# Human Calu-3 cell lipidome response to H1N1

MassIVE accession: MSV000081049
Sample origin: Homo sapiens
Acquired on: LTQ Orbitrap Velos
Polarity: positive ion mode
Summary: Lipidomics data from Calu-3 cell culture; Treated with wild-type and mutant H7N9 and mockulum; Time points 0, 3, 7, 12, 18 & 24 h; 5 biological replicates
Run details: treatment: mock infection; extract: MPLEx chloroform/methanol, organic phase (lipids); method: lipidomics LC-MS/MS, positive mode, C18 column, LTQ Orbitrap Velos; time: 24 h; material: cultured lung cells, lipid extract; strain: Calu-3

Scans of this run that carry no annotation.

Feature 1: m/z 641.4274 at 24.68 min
-----
149.100(22%);
355.393(24%);
542.714(28%);
556.314(31%);
584.322(36%);
585.297(100%);
587.714(19%);
596.433(25%);
608.187(29%);
623.117(66%)
-----

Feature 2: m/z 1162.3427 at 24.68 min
-----
378.039(3%);
395.871(6%);
438.015(8%);
524.050(16%);
570.012(20%);
600.038(5%);
601.045(3%);
602.037(100%);
877.665(2%);
913.574(2%)
-----

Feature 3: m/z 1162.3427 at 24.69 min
-----
524.148(5%);
569.962(4%);
600.030(7%);
601.298(7%);
602.067(70%);
656.251(5%);
657.271(9%);
658.129(100%);
1079.383(17%);
1135.382(3%)
-----

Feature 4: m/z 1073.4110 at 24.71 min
-----
435.243(22%);
481.227(7%);
512.174(12%);
513.214(55%);
568.682(19%);
569.334(55%);
929.329(12%);
961.356(45%);
985.527(16%);
1017.384(100%)
-----

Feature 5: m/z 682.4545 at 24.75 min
-----
558.466(57%);
588.216(55%);
597.321(41%);
622.400(59%);
637.500(78%);
638.502(34%);
639.650(41%);
640.867(34%);
664.529(100%);
673.444(38%)
-----

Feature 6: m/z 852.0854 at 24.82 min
-----
645.403(9%);
667.543(11%);
749.642(9%);
753.632(9%);
764.607(8%);
767.211(12%);
791.652(9%);
792.726(19%);
793.767(56%);
834.934(100%)
-----

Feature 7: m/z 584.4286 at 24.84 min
-----
229.031(25%);
311.252(42%);
371.168(30%);
524.306(23%);
525.408(16%);
526.297(19%);
566.477(40%);
567.415(79%);
575.609(19%);
584.430(100%)
-----

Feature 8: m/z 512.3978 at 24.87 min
-----
104.107(100%);
105.110(34%);
106.111(5%);
125.000(4%);
167.980(2%);
184.073(18%);
185.077(7%);
186.078(5%);
451.247(3%);
512.398(59%)
-----

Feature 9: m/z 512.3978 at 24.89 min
-----
105.106(14%);
106.130(11%);
449.241(9%);
450.340(8%);
451.384(54%);
453.319(6%);
456.420(7%);
494.340(33%);
495.464(26%);
512.392(100%)
-----

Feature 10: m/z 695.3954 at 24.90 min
-----
154.822(3%);
165.992(3%);
184.073(12%);
185.075(4%);
317.204(3%);
353.187(20%);
525.215(4%);
581.277(42%);
637.341(100%);
695.397(10%)
-----

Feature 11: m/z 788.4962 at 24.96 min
-----
184.073(100%);
504.197(8%);
603.695(15%);
605.426(7%);
690.598(8%);
728.953(9%);
729.691(16%);
752.538(8%);
770.617(22%);
771.747(30%)
-----

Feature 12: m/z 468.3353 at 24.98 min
-----
294.315(55%);
295.319(35%);
296.322(100%);
312.326(18%);
313.329(14%);
314.332(45%);
393.296(3%);
394.298(15%);
450.325(30%);
468.335(27%)
-----

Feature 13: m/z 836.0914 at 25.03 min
-----
400.172(4%);
747.623(7%);
748.604(28%);
749.591(8%);
775.453(5%);
776.681(10%);
777.581(13%);
793.414(4%);
817.615(9%);
818.996(100%)
-----

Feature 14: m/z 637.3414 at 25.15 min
-----
165.031(16%);
229.098(3%);
241.062(7%);
297.125(13%);
353.187(100%);
393.087(4%);
525.152(3%);
525.220(24%);
581.282(91%);
637.342(86%)
-----

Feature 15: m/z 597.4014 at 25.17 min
-----
163.111(2%);
166.959(3%);
184.073(8%);
191.142(2%);
217.038(2%);
219.174(100%);
451.250(3%);
512.305(10%);
539.074(10%);
595.277(2%)
-----

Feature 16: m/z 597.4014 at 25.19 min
-----
337.263(5%);
341.255(8%);
427.448(5%);
497.343(6%);
512.226(17%);
539.266(6%);
567.304(4%);
579.462(13%);
580.142(7%);
597.399(100%)
-----

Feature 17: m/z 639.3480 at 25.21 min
-----
165.031(82%);
166.034(25%);
241.062(20%);
297.125(19%);
298.128(28%);
353.187(60%);
354.191(100%);
355.193(85%);
527.229(31%);
583.292(64%)
-----

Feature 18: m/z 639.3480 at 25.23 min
-----
353.260(4%);
354.263(6%);
355.224(4%);
451.417(1%);
526.411(2%);
527.257(3%);
582.302(26%);
583.341(100%);
584.587(2%);
621.655(1%)
-----

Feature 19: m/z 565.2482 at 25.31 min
-----
215.062(6%);
222.952(3%);
241.100(5%);
271.117(13%);
279.062(11%);
335.127(25%);
377.049(3%);
453.095(13%);
509.164(100%);
547.417(7%)
-----

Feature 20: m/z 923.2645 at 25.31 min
-----
299.025(2%);
315.057(3%);
333.065(2%);
415.110(2%);
437.034(3%);
477.065(38%);
493.096(100%);
495.075(2%);
511.106(8%);
923.262(35%)
-----

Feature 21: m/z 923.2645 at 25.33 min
-----
315.152(2%);
437.162(1%);
477.089(14%);
493.112(100%);
494.222(2%);
663.532(4%);
671.255(2%);
845.281(1%);
863.677(2%)
-----

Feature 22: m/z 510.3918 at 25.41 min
-----
104.062(100%);
168.019(6%);
184.046(13%);
433.358(18%);
449.248(84%);
451.266(14%);
452.118(15%);
492.397(37%);
493.453(26%);
510.384(97%)
-----

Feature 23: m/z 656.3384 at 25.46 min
-----
415.183(4%);
488.179(4%);
509.863(5%);
534.160(10%);
571.261(6%);
595.109(8%);
595.945(7%);
597.467(8%);
638.359(9%);
639.329(100%)
-----

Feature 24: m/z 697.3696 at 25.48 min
-----
427.158(2%);
577.616(5%);
599.445(27%);
608.722(3%);
637.356(100%);
638.410(10%);
641.330(2%);
654.297(3%);
679.365(6%);
680.584(8%)
-----

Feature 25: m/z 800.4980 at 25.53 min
-----
184.033(100%);
593.617(12%);
617.750(11%);
715.324(41%);
739.478(10%);
740.711(28%);
741.551(30%);
742.375(20%);
756.770(13%);
782.694(41%)
-----

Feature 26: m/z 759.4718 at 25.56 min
-----
184.046(32%);
217.106(10%);
219.114(21%);
468.230(29%);
504.212(5%);
524.296(100%);
630.179(83%);
686.272(22%);
742.605(12%);
759.483(7%)
-----

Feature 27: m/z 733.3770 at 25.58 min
-----
184.087(100%);
477.269(4%);
547.328(5%);
609.591(4%);
648.862(3%);
673.539(3%);
714.764(11%);
715.534(3%);
716.294(4%);
724.497(4%)
-----

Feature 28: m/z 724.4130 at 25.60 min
-----
184.056(24%);
532.319(17%);
600.606(18%);
625.649(45%);
626.501(36%);
639.211(20%);
652.624(21%);
663.230(17%);
666.634(37%);
706.588(100%)
-----

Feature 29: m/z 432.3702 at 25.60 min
-----
98.984(100%);
208.953(19%);
209.957(2%);
210.950(23%);
212.947(2%);
311.294(23%);
312.298(3%);
313.301(7%);
320.919(3%);
322.916(2%)
-----

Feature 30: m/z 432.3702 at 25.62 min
-----
311.379(67%);
312.295(15%);
313.338(22%);
318.888(19%);
319.928(10%);
320.884(100%);
321.987(26%);
322.915(61%);
414.291(10%);
415.332(46%)
-----

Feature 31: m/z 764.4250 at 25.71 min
-----
285.076(5%);
328.083(11%);
546.298(100%);
547.262(7%);
708.412(4%);
736.494(30%);
737.486(3%);
746.547(2%);
748.534(2%);
749.556(2%)
-----

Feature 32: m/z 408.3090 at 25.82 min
-----
136.037(28%);
217.189(19%);
222.143(46%);
250.196(31%);
273.252(50%);
307.352(27%);
349.204(21%);
362.300(66%);
390.384(100%);
391.189(32%)
-----

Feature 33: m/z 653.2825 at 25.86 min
-----
99.026(2%);
329.097(9%);
385.159(4%);
409.063(7%);
485.095(2%);
541.157(34%);
597.219(100%);
653.282(76%)
-----

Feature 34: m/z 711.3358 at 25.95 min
-----
521.385(15%);
580.241(18%);
612.642(24%);
613.615(20%);
625.518(21%);
626.449(34%);
635.329(17%);
651.596(46%);
674.838(24%);
693.551(100%)
-----

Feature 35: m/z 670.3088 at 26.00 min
-----
317.254(31%);
481.499(31%);
571.364(33%);
585.205(61%);
611.701(51%);
613.453(34%);
626.397(75%);
634.500(32%);
652.113(100%);
653.439(38%)
-----

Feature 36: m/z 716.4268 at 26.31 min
-----
207.076(60%);
410.118(100%);
509.083(11%);
510.253(17%);
548.171(58%);
604.373(20%);
656.544(11%);
657.385(15%);
660.420(53%);
698.235(17%)
-----

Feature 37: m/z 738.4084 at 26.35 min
-----
213.033(3%);
530.351(3%);
532.252(2%);
547.324(2%);
548.282(47%);
549.323(2%);
681.423(1%);
694.312(2%);
695.461(4%);
738.419(100%)
-----

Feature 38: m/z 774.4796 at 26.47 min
-----
183.995(100%);
689.650(4%);
700.709(3%);
715.672(6%);
716.459(7%);
730.390(8%);
731.612(7%);
756.497(4%);
757.615(7%);
774.473(39%)
-----

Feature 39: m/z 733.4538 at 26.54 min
-----
183.991(100%);
185.018(10%);
593.353(7%);
648.322(10%);
689.115(10%);
698.392(10%);
701.039(20%);
715.544(21%);
716.556(21%);
733.464(95%)
-----

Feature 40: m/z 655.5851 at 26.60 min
-----
370.146(7%);
448.219(9%);
452.465(6%);
535.651(15%);
543.307(12%);
599.302(100%);
612.198(6%);
627.107(8%);
637.496(18%);
638.455(12%)
-----

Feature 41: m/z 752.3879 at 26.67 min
-----
184.073(5%);
213.125(11%);
506.190(4%);
532.203(6%);
562.251(36%);
696.323(5%);
720.396(10%);
722.341(100%);
737.360(4%);
752.387(77%)
-----

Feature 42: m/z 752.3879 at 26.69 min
-----
546.122(11%);
562.269(100%);
653.551(24%);
693.557(15%);
694.628(9%);
695.463(11%);
696.360(23%);
722.339(34%);
734.685(9%);
737.494(16%)
-----

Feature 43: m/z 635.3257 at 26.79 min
-----
163.112(37%);
219.174(71%);
271.205(29%);
279.114(25%);
335.177(19%);
361.096(25%);
467.137(54%);
523.200(100%);
579.263(52%);
635.324(17%)
-----

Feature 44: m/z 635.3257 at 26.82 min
-----
219.140(12%);
241.134(11%);
271.184(6%);
335.270(2%);
403.198(2%);
417.134(1%);
467.138(2%);
523.276(23%);
579.265(100%);
626.700(2%)
-----

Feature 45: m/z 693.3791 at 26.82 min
-----
125.000(2%);
184.073(100%);
185.076(10%);
199.132(2%);
283.263(3%);
315.227(6%);
316.229(2%);
483.361(1%);
505.357(3%);
633.305(5%)
-----

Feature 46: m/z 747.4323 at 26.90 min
-----
183.970(100%);
184.971(12%);
364.378(4%);
563.411(5%);
663.140(6%);
675.237(5%);
688.573(4%);
729.593(4%);
730.514(8%);
731.439(4%)
-----

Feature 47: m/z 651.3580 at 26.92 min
-----
353.150(11%);
539.248(2%);
595.320(100%);
596.342(1%)
-----

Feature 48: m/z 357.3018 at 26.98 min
-----
113.117(8%);
114.931(34%);
133.040(11%);
227.255(10%);
245.159(100%);
283.328(7%);
297.166(8%);
321.252(8%);
339.245(56%);
340.241(8%)
-----

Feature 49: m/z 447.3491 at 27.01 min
-----
141.133(89%);
289.112(94%);
307.346(35%);
329.272(31%);
387.034(36%);
389.071(25%);
391.212(34%);
429.389(100%);
430.242(43%);
431.177(58%)
-----

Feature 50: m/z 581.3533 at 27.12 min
-----
147.117(6%);
164.919(4%);
184.073(41%);
185.076(8%);
239.046(5%);
311.294(5%);
337.023(41%);
393.085(49%);
469.113(22%);
525.179(100%)
-----

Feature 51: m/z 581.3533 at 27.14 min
-----
183.957(14%);
396.411(5%);
469.194(5%);
497.000(4%);
521.462(9%);
525.216(100%);
526.228(11%);
563.264(36%);
564.170(12%);
565.147(5%)
-----

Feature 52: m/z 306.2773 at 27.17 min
-----
119.045(8%);
140.941(7%);
164.920(7%);
212.081(8%);
220.096(22%);
222.976(15%);
226.885(8%);
264.987(21%);
265.943(11%);
306.277(100%)
-----

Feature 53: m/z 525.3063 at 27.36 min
-----
222.112(9%);
310.068(7%);
325.150(13%);
326.212(33%);
327.165(28%);
401.207(13%);
402.176(55%);
403.166(100%);
469.116(8%);
507.311(14%)
-----

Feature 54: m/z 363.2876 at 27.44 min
-----
99.086(24%);
149.058(18%);
195.134(5%);
247.070(100%);
265.152(25%);
275.335(4%);
303.041(5%);
307.195(6%);
327.119(5%);
345.316(46%)
-----

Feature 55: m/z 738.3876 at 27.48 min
-----
532.303(9%);
548.212(32%);
549.273(2%);
639.598(2%);
679.987(1%);
681.505(4%);
682.421(10%);
695.535(4%);
719.543(2%);
738.397(100%)
-----

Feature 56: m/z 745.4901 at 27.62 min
-----
183.962(100%);
532.266(17%);
554.374(15%);
555.291(61%);
660.179(21%);
671.381(14%);
685.497(14%);
687.096(11%);
700.402(29%);
727.594(22%)
-----

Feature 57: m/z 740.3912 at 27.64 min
-----
146.981(2%);
184.074(4%);
229.099(5%);
230.102(3%);
231.098(2%);
548.252(4%);
549.253(12%);
550.253(7%);
681.477(2%);
740.390(100%)
-----

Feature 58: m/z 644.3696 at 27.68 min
-----
245.299(31%);
342.297(31%);
524.648(27%);
585.534(57%);
586.563(41%);
588.311(97%);
608.360(27%);
616.384(38%);
626.369(100%);
627.417(27%)
-----

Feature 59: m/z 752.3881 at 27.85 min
-----
184.073(5%);
213.125(3%);
245.114(3%);
530.262(11%);
546.257(3%);
562.252(40%);
695.316(4%);
708.361(4%);
709.367(8%);
752.387(100%)
-----

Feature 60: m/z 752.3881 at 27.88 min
-----
530.298(63%);
546.319(8%);
562.237(100%);
562.938(6%);
653.681(7%);
694.498(7%);
695.423(11%);
696.422(7%);
708.376(38%);
709.396(22%)
-----

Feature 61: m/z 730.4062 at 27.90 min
-----
238.275(19%);
266.282(100%);
496.359(20%);
524.432(32%);
540.422(29%);
645.295(20%);
670.562(29%);
674.465(62%);
702.539(39%);
712.512(34%)
-----

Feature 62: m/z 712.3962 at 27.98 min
-----
522.242(12%);
570.076(6%);
591.665(5%);
628.327(7%);
653.492(9%);
656.452(42%);
684.448(100%);
693.520(8%);
694.498(13%);
702.876(7%)
-----

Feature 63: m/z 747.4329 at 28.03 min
-----
184.004(100%);
185.094(16%);
563.623(5%);
649.606(4%);
650.638(5%);
663.265(4%);
688.370(6%);
692.434(5%);
729.633(5%);
730.457(14%)
-----

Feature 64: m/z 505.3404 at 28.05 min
-----
405.673(12%);
431.163(12%);
444.414(11%);
445.063(19%);
446.187(17%);
463.333(14%);
469.380(11%);
487.452(94%);
488.376(35%);
496.820(100%)
-----

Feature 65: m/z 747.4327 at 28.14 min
-----
184.005(100%);
185.020(6%);
547.499(6%);
548.473(2%);
606.478(3%);
687.302(3%);
703.481(3%);
728.954(5%);
729.661(7%);
730.505(4%)
-----

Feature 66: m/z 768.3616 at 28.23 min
-----
146.982(6%);
184.073(100%);
199.169(12%);
227.200(13%);
546.233(4%);
563.539(5%);
578.225(9%);
670.473(4%);
709.509(8%);
768.358(48%)
-----

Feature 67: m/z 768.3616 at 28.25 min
-----
183.990(26%);
227.197(14%);
546.271(22%);
562.347(5%);
578.269(26%);
670.496(15%);
709.553(100%);
712.486(8%);
750.319(10%);
753.518(5%)
-----

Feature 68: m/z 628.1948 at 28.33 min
-----
269.039(21%);
317.096(21%);
341.414(100%);
342.343(31%);
542.904(30%);
546.257(26%);
569.993(36%);
574.754(24%);
584.258(33%);
609.689(67%)
-----

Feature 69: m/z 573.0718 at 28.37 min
-----
475.289(17%);
512.340(18%);
513.369(47%);
514.903(14%);
515.582(16%);
527.551(18%);
554.522(30%);
555.392(100%);
556.438(33%);
564.038(46%)
-----

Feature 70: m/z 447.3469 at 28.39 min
-----
99.076(19%);
141.081(63%);
289.229(100%);
307.227(71%);
309.148(18%);
405.236(19%);
411.661(30%);
429.368(99%);
430.193(48%);
431.171(63%)
-----

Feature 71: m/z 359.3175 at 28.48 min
-----
212.119(2%);
212.125(2%);
229.924(3%);
267.966(13%);
269.966(28%);
278.088(2%);
300.846(6%);
318.856(100%);
319.858(4%);
328.852(21%)
-----

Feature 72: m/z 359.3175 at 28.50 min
-----
236.009(2%);
261.182(3%);
270.798(4%);
285.135(4%);
299.180(6%);
313.233(3%);
314.210(2%);
315.160(3%);
341.262(100%);
342.094(6%)
-----

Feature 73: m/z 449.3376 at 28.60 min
-----
242.946(13%);
389.355(9%);
391.013(9%);
393.060(8%);
403.348(8%);
413.402(15%);
417.316(10%);
431.277(72%);
432.368(26%);
449.332(100%)
-----

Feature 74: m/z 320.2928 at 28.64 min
-----
208.933(39%);
210.852(11%);
220.210(18%);
224.182(10%);
232.062(23%);
260.202(44%);
275.960(21%);
292.274(28%);
302.291(100%);
303.285(74%)
-----

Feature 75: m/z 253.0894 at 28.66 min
-----
151.135(7%);
169.043(10%);
175.059(14%);
177.173(14%);
179.108(5%);
193.083(28%);
195.001(64%);
207.212(24%);
211.060(78%);
235.153(100%)
-----

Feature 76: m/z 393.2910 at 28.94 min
-----
109.102(23%);
149.023(100%);
150.027(89%);
151.028(23%);
155.010(72%);
217.020(30%);
230.126(21%);
335.040(18%);
337.026(38%);
375.341(28%)
-----

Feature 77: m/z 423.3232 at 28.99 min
-----
349.308(7%);
363.085(22%);
367.249(22%);
377.448(14%);
380.414(12%);
382.187(6%);
395.304(7%);
405.272(100%);
406.302(26%);
414.712(43%)
-----

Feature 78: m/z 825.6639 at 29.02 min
-----
184.166(6%);
423.341(68%);
424.343(100%);
425.318(58%);
640.613(4%);
693.571(3%);
727.599(9%);
766.702(26%);
807.674(14%);
808.567(3%)
-----

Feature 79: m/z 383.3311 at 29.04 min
-----
119.013(26%);
147.053(27%);
197.198(22%);
235.200(26%);
285.188(40%);
309.232(19%);
323.257(93%);
327.165(24%);
365.390(100%);
366.378(50%)
-----

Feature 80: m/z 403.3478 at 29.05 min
-----
176.096(6%);
273.257(4%);
343.276(4%);
357.392(4%);
365.367(6%);
366.316(21%);
367.324(58%);
383.361(5%);
384.320(40%);
385.304(100%)
-----

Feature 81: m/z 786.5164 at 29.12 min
-----
183.974(100%);
185.009(5%);
522.512(6%);
578.559(7%);
645.631(6%);
727.105(9%);
742.694(5%);
768.533(18%);
772.198(5%);
777.591(5%)
-----

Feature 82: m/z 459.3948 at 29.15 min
-----
387.304(16%);
399.202(21%);
401.103(22%);
403.296(100%);
404.251(16%);
417.400(13%);
431.387(16%);
441.285(78%);
442.332(48%);
450.535(14%)
-----

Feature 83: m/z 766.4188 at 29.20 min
-----
133.086(8%);
146.982(9%);
184.073(100%);
255.056(3%);
327.176(5%);
328.180(4%);
456.984(3%);
668.474(41%);
707.493(5%);
766.419(81%)
-----

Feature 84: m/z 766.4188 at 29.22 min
-----
183.953(20%);
432.328(11%);
455.312(13%);
548.275(18%);
667.903(13%);
668.588(100%);
705.994(11%);
707.427(65%);
748.523(30%);
749.469(55%)
-----

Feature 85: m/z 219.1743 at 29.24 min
-----
106.998(10%);
127.064(7%);
145.040(100%);
158.996(54%);
163.139(15%);
173.099(16%);
183.926(7%);
191.108(22%);
201.077(58%);
202.254(8%)
-----

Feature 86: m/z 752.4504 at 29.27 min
-----
152.007(74%);
185.094(27%);
219.174(68%);
220.178(40%);
314.111(100%);
315.114(53%);
370.174(36%);
371.177(28%);
533.280(48%);
752.455(50%)
-----

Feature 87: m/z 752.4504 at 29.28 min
-----
314.036(33%);
315.063(22%);
370.121(10%);
371.132(8%);
532.301(47%);
533.262(100%);
534.256(19%);
588.366(3%);
589.335(11%)
-----

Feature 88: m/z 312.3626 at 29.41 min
-----
95.086(1%);
253.890(1%);
256.263(3%);
312.362(100%)
-----

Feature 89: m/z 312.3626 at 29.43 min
-----
183.156(11%);
240.289(100%);
252.129(16%);
253.181(14%);
256.248(57%);
266.188(18%);
267.185(28%);
283.237(10%);
294.171(72%);
295.235(53%)
-----

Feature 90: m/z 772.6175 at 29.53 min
-----
177.075(2%);
184.003(16%);
341.351(2%);
385.406(3%);
503.397(3%);
711.813(2%);
712.949(2%);
713.772(3%);
754.630(7%);
755.608(100%)
-----

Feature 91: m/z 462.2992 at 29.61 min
-----
120.982(9%);
121.977(3%);
137.001(40%);
138.993(13%);
148.988(2%);
162.009(89%);
163.004(25%);
178.027(100%);
179.035(52%);
179.995(2%)
-----

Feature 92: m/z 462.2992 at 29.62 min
-----
120.975(2%);
121.960(1%);
136.877(16%);
161.908(35%);
162.984(3%);
177.933(100%);
178.953(11%);
404.213(1%);
444.418(2%);
445.301(1%)
-----

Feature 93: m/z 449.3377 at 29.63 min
-----
242.979(18%);
255.198(17%);
337.231(12%);
371.204(22%);
389.166(28%);
393.010(16%);
408.360(15%);
421.764(15%);
431.404(100%);
432.134(31%)
-----

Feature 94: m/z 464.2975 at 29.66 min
-----
122.980(15%);
138.999(32%);
140.991(27%);
150.987(5%);
162.009(5%);
164.007(100%);
165.002(39%);
178.028(4%);
180.026(73%);
181.033(58%)
-----

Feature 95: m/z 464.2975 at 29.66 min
-----
138.917(17%);
163.950(32%);
178.025(5%);
178.944(6%);
179.957(100%);
180.979(11%);
406.352(5%);
422.218(7%);
446.363(10%);
447.345(4%)
-----

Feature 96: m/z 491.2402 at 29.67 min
-----
97.101(2%);
207.975(3%);
208.984(5%);
223.978(10%);
224.979(100%);
263.237(2%);
371.181(1%);
487.208(12%);
489.223(40%);
491.239(62%)
-----

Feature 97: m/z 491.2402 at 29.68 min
-----
371.259(2%);
402.758(2%);
460.315(2%);
471.307(3%);
472.379(2%);
473.393(5%);
486.191(5%);
487.210(6%);
488.202(20%);
489.235(100%)
-----

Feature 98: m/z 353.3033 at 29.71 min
-----
179.022(32%);
187.021(31%);
209.263(33%);
223.028(32%);
269.106(37%);
275.982(37%);
283.095(33%);
310.142(43%);
317.321(32%);
335.298(100%)
-----

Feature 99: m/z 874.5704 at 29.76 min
-----
184.080(9%);
590.234(11%);
689.726(100%);
690.664(6%);
691.732(8%);
787.485(51%);
814.479(7%);
815.627(61%);
856.640(54%);
857.598(8%)
-----

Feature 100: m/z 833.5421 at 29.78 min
-----
184.105(47%);
552.445(26%);
648.504(36%);
703.833(28%);
704.584(100%);
746.635(29%);
760.552(43%);
770.650(21%);
774.705(53%);
815.837(30%)
-----
